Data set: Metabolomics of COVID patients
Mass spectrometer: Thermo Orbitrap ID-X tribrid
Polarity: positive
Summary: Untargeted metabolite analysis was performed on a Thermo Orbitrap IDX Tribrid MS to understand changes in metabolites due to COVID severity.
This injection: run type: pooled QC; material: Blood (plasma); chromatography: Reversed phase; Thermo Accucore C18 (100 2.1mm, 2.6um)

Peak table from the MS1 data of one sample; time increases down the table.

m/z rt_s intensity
89.042 650 2.0e5
425.287 650 1.8e5
521.345 650 1.8e5
118.964 650 7.0e5
228.232 650 6.6e5
203.103 650 4.8e5
88.953 650 4.1e5
381.279 650 2.4e5
237.097 650 2.3e5
250.635 650 1.9e5
500.275 650 1.5e5
478.293 651 1.5e6
106.964 651 1.0e6
250.214 651 2.1e5
342.290 651 1.7e5
517.371 651 3.0e5
309.240 651 2.7e5
443.334 651 2.1e5
299.241 651 1.9e5
97.101 651 1.8e5
127.956 651 1.6e5
337.308 652 8.2e5
429.319 652 6.0e5
473.345 652 3.4e5
399.308 652 3.4e5
70.981 652 2.9e5
116.071 652 2.2e5
111.117 652 1.8e5
120.980 653 1.4e6
120.102 653 1.1e6
116.948 653 9.8e5
385.292 653 5.3e5
341.266 653 4.3e5
73.014 653 3.1e5
465.153 653 1.5e5
257.062 653 1.5e5
129.102 653 3.6e5
247.093 653 3.4e5
253.214 653 2.6e5
399.358 653 2.5e5
